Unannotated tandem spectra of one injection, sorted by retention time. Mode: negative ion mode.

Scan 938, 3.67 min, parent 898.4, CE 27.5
Mass      Abundance
876.7     999
861.5     251
862.1     130
883.7     109
854.3     92
785.7     76
855.0     64
840.1     55
752.0     38
839.5     37
846.5     37
877.6     36
867.3     28
786.5     23
824.3     22
868.0     22
825.1     21
847.1     21

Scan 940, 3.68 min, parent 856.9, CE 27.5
Mass      Abundance
797.2     999
801.5     190
792.8     148
716.9     85
843.4     43
717.6     35
844.2     33
793.6     29
802.1     28
839.9     26
708.2     20

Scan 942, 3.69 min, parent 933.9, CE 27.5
Mass      Abundance
710.3     999
681.4     239
709.6     227
711.2     192
682.0     183
924.7     168
701.2     98
767.6     95
591.3     82
902.8     64
758.7     59
682.7     54
916.0     49
834.1     48
646.2     47
833.4     41
674.9     39
674.3     37
592.3     33
869.3     28
768.8     28
925.6     27
840.7     25
922.7     24
556.1     23
857.0     20
865.3     20

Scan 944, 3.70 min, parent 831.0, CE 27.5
Mass      Abundance
770.8     999
771.5     882
797.2     651
775.3     435
742.1     289
776.2     222
798.0     161
793.2     117
815.3     113
766.7     97
767.6     90
708.6     88
807.6     87
816.3     65
819.1     50
737.5     42
786.4     39
817.3     38
794.2     37
801.7     33
785.4     33
808.7     30
819.8     29
813.7     26
553.5     23
760.4     21

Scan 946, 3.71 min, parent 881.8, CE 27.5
Mass      Abundance
848.2     999
821.8     588
826.4     361
792.9     292
847.6     126
843.5     120
708.7     84
817.5     72
775.7     69
849.4     43
766.3     42
868.3     41
827.3     32
793.9     30
867.6     29
660.2     22

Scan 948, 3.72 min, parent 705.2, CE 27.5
Mass      Abundance
678.3     999
516.7     213
660.7     164
674.7     140
633.8     86
675.3     73
657.8     61
517.4     52
661.5     50
681.8     49
506.9     41
695.2     31
651.7     30
652.5     27
384.2     24
686.2     22

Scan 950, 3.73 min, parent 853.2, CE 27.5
Mass      Abundance
819.6     999
815.1     183
797.9     159
775.5     135
793.2     118
764.4     94
820.8     78
766.6     70
708.5     67
839.8     48
810.3     45
776.5     43
709.4     37
816.0     31
779.3     26
788.7     25
811.2     25
660.4     25
516.8     24
841.1     24
798.6     21

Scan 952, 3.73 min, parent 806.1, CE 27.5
Mass      Abundance
791.0     999
790.4     904
786.2     268
795.0     156
787.0     39
717.0     29
761.9     22
553.3     22
789.4     21

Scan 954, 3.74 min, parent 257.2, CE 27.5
Mass      Abundance
239.1     999
195.1     519
240.2     129
196.1     65

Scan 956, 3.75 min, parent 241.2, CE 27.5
Mass      Abundance
198.0     999
199.0     118
241.2     46

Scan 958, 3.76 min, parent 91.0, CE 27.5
Mass      Abundance
90.8      999
71.0      80
59.0      57
89.1      23
61.0      2

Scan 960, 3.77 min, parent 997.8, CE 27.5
Mass      Abundance
774.2     999
745.6     333
775.0     280
773.2     173
765.0     136
746.4     128
710.1     119
719.4     113
897.9     99
989.3     98
979.4     80
980.5     76
831.6     72
975.1     67
988.5     65
966.7     65
765.9     61
822.5     60
823.5     58
738.6     57
960.4     49
866.2     45
648.5     44
967.6     40
864.7     39
924.8     39
832.6     37
933.4     35

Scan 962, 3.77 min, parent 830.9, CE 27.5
Mass      Abundance
786.3     999
797.2     981
815.4     964
797.9     307
819.7     160
775.6     114
792.8     94
782.0     54
810.8     53
812.5     45
811.8     43
818.2     29
787.3     28
802.3     28
816.7     25
569.8     25
708.3     23
744.9     22

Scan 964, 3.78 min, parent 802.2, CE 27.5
Mass      Abundance
768.8     999
757.8     559
775.6     285
786.9     215
764.2     147
791.1     119
769.4     109
708.5     105
786.2     93
766.4     64
776.6     64
517.1     53
767.2     52
758.7     46
709.4     41
782.1     41
779.4     41
773.6     40
753.4     38
790.0     29
764.9     29
700.4     29
789.1     27
506.7     24
466.3     23
664.4     21
685.8     21

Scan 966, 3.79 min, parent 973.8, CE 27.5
Mass      Abundance
778.4     999
750.6     823
750.0     775
779.2     579
714.4     308
873.6     290
956.2     272
742.9     263
836.1     232
777.4     185
728.4     180
827.6     170
964.6     167
715.1     165
741.5     150
769.4     134
874.6     126
909.6     117
942.8     100
957.1     91
950.9     85
896.7     80
959.5     68
716.2     67
895.9     67
930.6     59
674.8     59
617.5     55

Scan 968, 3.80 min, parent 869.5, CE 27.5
Mass      Abundance
738.4     999
739.4     397
659.5     41
694.5     39
522.3     28
618.5     25

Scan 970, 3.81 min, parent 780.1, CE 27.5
Mass      Abundance
764.6     999
746.5     312
735.5     300
769.0     139
753.3     117
742.2     68
766.5     66
731.4     45
708.5     44
768.4     41
760.5     39
764.0     36
730.8     34
765.6     27
736.2     26
754.2     25
714.9     24

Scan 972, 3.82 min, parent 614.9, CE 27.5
Mass      Abundance
581.7     999
599.3     524
603.7     142
600.0     96
423.3     87
570.8     76
577.4     76
601.5     67
595.1     51
604.4     36
606.1     23

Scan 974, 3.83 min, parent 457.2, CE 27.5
Mass      Abundance
345.1     999
377.2     802
375.1     572
376.4     210
343.2     199
378.2     190
346.1     171
313.2     158
311.2     54
314.2     42
331.1     26
299.1     26
414.3     21
312.2     21

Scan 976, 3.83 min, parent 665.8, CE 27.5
Mass      Abundance
632.5     999
627.9     83
652.0     68
487.4     26
610.4     22
653.1     20

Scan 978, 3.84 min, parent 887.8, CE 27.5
Mass      Abundance
843.3     999
875.7     431
869.8     373
844.1     304
826.3     229
825.5     221
837.6     209
487.1     157
833.4     104
865.4     98
800.8     94
794.9     92
496.4     82
869.2     81
863.8     60
866.1     60
872.1     59
487.9     57
873.7     53
831.6     52
870.7     48
472.2     45
785.3     37
795.7     37
827.2     34
715.9     31
770.2     31
687.3     30

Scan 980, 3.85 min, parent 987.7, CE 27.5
Mass      Abundance
876.2     999
792.6     808
764.2     708
728.6     242
757.2     230
877.0     209
793.5     178
791.6     152
965.7     137
850.2     124
887.9     118
756.4     94
729.5     84
841.5     81
956.9     73
978.4     64
783.6     63
969.7     62
888.6     56
910.3     56
919.1     55
859.1     51
765.0     49
801.9     44
840.8     42
755.6     41
979.0     39
887.3     34

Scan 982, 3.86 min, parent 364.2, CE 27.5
Mass      Abundance
332.1     999
235.1     652
127.0     583
349.2     382
288.0     273
256.2     252
320.1     228
289.2     220
305.2     189
333.2     180
314.2     102
350.1     101
273.0     94
300.1     87
346.2     74
257.1     67
128.0     60
274.1     46
160.9     45
345.1     43
317.1     39
236.0     38
154.0     32
283.2     30
238.2     28
187.0     25
321.2     23
270.1     22

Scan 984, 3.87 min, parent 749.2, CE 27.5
Mass      Abundance
663.4     999
662.7     994
421.8     263
648.1     119
714.8     115
692.1     110
715.5     105
654.6     102
664.6     100
736.6     90
675.0     86
441.6     84
415.9     69
431.7     57
349.3     56
655.9     53
648.9     52
706.6     48
716.4     42
730.5     40
717.0     39
435.7     37
519.2     37
732.7     36
726.0     32
639.1     28
734.7     27
426.4     25

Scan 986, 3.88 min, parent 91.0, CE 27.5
Mass      Abundance
91.0      999
71.0      65
59.0      45
88.9      27

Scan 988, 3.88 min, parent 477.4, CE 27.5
Mass      Abundance
391.3     999
415.3     732
459.2     487
392.3     197
416.4     192
460.3     107
233.2     28
314.1     23
343.4     22

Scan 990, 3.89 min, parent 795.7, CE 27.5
Mass      Abundance
756.1     999
757.1     149
741.0     141
783.4     137
785.7     133
779.8     113
715.1     105
474.0     90
780.8     86
716.8     69
765.8     68
771.3     64
493.9     62
759.7     61
765.0     56
778.8     43
784.3     38
746.9     38
478.0     33
773.6     32
776.6     32
727.2     30
775.4     28
720.5     28
483.8     27
731.6     26
761.2     24
706.2     23

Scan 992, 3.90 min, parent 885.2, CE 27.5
Mass      Abundance
851.5     999
825.7     668
847.0     603
796.5     565
852.2     488
829.8     385
825.0     325
774.2     305
766.6     256
708.4     229
847.8     175
775.2     173
826.6     117
776.0     108
820.9     100
871.8     85
874.4     82
792.2     79
840.2     64
709.6     57
839.0     56
657.1     55
868.2     54
842.5     53
866.3     49
767.4     44
852.9     43
764.7     43

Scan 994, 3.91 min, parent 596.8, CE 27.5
Mass      Abundance
586.0     999
578.5     312
584.9     209
581.3     163
580.4     89
563.5     81
577.0     69
423.4     61
556.3     45
573.7     44
548.9     36
574.4     33
582.2     24
583.6     21

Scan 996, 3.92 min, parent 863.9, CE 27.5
Mass      Abundance
847.6     999
853.7     557
848.4     250
841.6     237
837.4     227
843.7     203
842.3     199
809.4     133
838.1     105
819.5     101
851.8     99
845.8     74
774.0     74
799.1     71
813.5     57
852.8     50
780.1     50
844.7     47
764.1     41
745.4     38
799.9     35
803.4     31
838.8     31
790.0     30
687.3     30
804.1     28
768.3     28
746.0     25

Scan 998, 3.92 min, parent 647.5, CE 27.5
Mass      Abundance
635.8     999
614.4     476
628.2     317
631.3     293
606.9     209
632.6     76
609.6     76
599.8     72
635.1     43
607.6     43
618.2     41
634.0     39
584.5     37
585.2     35
603.2     32
626.6     32
602.3     31
638.9     27
637.0     25
483.9     25
604.9     23

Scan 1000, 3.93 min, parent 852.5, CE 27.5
Mass      Abundance
842.0     999
837.4     642
838.1     298
833.7     181
832.7     109
794.6     104
763.8     95
831.5     89
816.9     84
828.4     80
843.5     78
739.9     73
702.0     70
842.8     70
821.8     66
767.7     62
830.8     58
782.8     50
835.5     39
728.5     39
720.7     36
468.6     35
679.6     34
491.9     31
267.8     29
737.3     28
811.6     27
722.3     27

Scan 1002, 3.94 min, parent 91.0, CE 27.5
Mass      Abundance
90.9      999
70.9      89
58.9      46
89.0      37

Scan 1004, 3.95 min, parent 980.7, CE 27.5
Mass      Abundance
785.6     999
757.2     837
721.7     214
786.5     197
750.2     180
784.7     167
881.4     145
742.3     117
880.5     108
758.1     95
962.6     86
903.2     83
843.4     81
834.5     69
743.5     63
958.8     60
833.9     57
775.5     43
777.2     38
971.7     38
949.6     37
751.2     30
916.5     30
907.7     29
835.3     27
748.1     27
887.9     25
844.1     24

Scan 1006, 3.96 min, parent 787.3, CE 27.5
Mass      Abundance
771.8     999
768.9     400
764.6     391
775.2     181
776.0     181
764.0     148
742.7     120
768.3     113
760.9     109
735.8     106
756.7     103
773.0     77
767.3     77
753.7     63
738.4     62
769.7     57
746.0     53
777.0     44
757.3     41
755.3     35
762.1     34
744.7     32
752.8     25

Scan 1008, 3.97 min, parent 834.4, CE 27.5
Mass      Abundance
819.1     999
800.9     942
789.9     569
818.4     217
775.3     216
796.3     176
814.5     134
823.2     88
708.6     87
776.0     78
790.8     62
785.4     48
766.6     36
822.0     32
516.8     29
821.0     28
781.6     24

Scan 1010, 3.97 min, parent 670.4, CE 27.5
Mass      Abundance
482.3     999
637.4     485
651.3     476
657.0     403
658.2     348
643.4     306
483.4     306
654.8     237
652.3     177
631.4     108
625.6     79
654.1     76
607.3     72
611.3     69
634.1     68
624.9     68
639.3     52
388.2     49
614.3     49
366.3     47
626.7     40
484.5     36
653.1     36
655.6     35
638.4     33
612.3     33
628.4     32
523.4     31

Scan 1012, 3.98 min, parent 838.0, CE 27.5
Mass      Abundance
825.8     999
823.0     819
821.4     723
822.1     420
818.3     378
770.7     346
797.2     327
775.2     319
804.5     296
782.6     210
818.9     195
778.6     176
784.6     137
820.1     133
800.2     126
767.4     90
792.5     90
773.8     84
744.7     81
824.1     75
814.2     69
749.3     65
789.0     62
727.4     58
763.9     57
826.8     54
805.6     53
802.8     52

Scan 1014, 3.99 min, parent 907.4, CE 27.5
Mass      Abundance
884.8     999
875.5     911
888.0     805
894.7     722
851.9     578
876.7     552
883.9     504
891.6     496
890.0     469
774.5     461
896.2     454
731.4     409
847.6     374
865.3     355
797.0     354
889.1     324
821.2     303
858.1     264
862.0     233
689.1     225
416.2     205
662.7     193
862.6     181
825.0     177
870.5     174
777.2     168
788.3     145
845.5     138

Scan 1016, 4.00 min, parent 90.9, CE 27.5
Mass      Abundance
91.0      999
71.0      72
59.0      51
89.1      33

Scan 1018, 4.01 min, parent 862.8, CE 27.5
Mass      Abundance
818.5     999
844.7     347
850.5     344
819.2     295
839.4     254
845.6     175
766.5     171
817.7     153
787.8     146
835.9     144
851.5     143
841.9     141
840.6     138
487.2     133
812.8     125
775.4     124
765.8     120
812.1     101
487.9     98
803.9     81
788.6     76
496.4     72
761.0     57
472.3     57
770.5     39
847.6     37
846.7     33
831.0     31

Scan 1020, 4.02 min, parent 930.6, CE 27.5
Mass      Abundance
886.2     999
912.3     329
889.7     314
918.7     223
487.5     215
890.4     193
880.1     158
913.2     134
843.3     117
880.8     116
914.4     109
876.1     74
908.2     73
887.2     71
472.3     70
837.4     64
496.5     60
833.8     58
908.9     51
892.2     46
779.7     46
844.5     40
907.2     38
906.4     36
881.5     31
838.3     27
911.0     25
891.1     25

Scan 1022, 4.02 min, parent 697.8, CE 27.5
Mass      Abundance
664.6     999
660.0     86
684.1     72
685.5     49
487.3     46
593.1     40
632.3     39
472.4     34
681.3     23
673.4     23

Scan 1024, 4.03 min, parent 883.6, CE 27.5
Mass      Abundance
752.4     999
753.5     406
536.2     47
632.5     42
708.4     37
673.4     35
542.4     27

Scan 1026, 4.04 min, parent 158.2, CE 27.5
Mass      Abundance
158.3     999
139.1     1
113.0     1
71.1      1
138.1     1

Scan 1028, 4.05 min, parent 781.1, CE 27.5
Mass      Abundance
663.1     999
664.1     170
769.1     128
756.4     92
721.4     84
654.2     69
765.0     67
770.0     60
768.1     50
757.4     47
647.7     46
421.6     42
349.3     40
597.8     38
766.4     37
575.6     33
441.7     28
710.9     26
655.1     24
746.1     24
715.1     24
422.2     22
416.6     21

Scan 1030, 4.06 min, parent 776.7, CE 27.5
Mass      Abundance
756.2     999
761.5     682
765.9     494
757.1     368
764.7     323
766.5     211
753.8     176
760.8     174
483.9     168
503.6     94
493.9     91
473.9     90
741.1     85
758.1     83
487.6     77
754.6     77
767.2     76
747.0     51
767.8     39
665.7     34
478.4     32
748.3     29
760.0     29
654.6     27
733.1     26
497.9     26
743.9     25
472.2     21

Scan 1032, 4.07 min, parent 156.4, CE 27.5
Mass      Abundance
156.2     999
137.1     7

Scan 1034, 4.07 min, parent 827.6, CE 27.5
Mass      Abundance
756.2     999
757.1     215
815.7     194
741.2     153
779.2     110
741.9     48
483.8     43
493.8     35
474.0     34
747.3     31
810.8     30
503.8     29
780.1     28
473.4     23

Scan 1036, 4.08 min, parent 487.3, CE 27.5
Mass      Abundance
324.3     999
469.2     935
323.1     614
470.2     553
468.5     486
356.9     353
443.4     340
442.1     311
167.0     279
455.0     251
447.3     191
423.3     188
396.1     183
440.1     178
398.5     172
270.9     162
440.9     154
291.2     148
445.3     125
400.6     123
413.3     122
412.4     119
411.3     117
188.8     111
454.1     109
419.1     109
259.1     100
359.2     100

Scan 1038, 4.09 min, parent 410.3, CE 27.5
Mass      Abundance
392.1     999
281.1     718
128.0     195
393.2     189
366.2     148
282.3     115
367.3     25

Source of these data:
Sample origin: Rattus norvegicus
MS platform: Thermo Q Exactive Orbitrap
Method: negative mode, reversed phase C18-PFP
Material: brain tissue
Sample: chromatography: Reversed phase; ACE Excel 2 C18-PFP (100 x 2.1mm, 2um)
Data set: Cocaine administration and withdrawal
Accession: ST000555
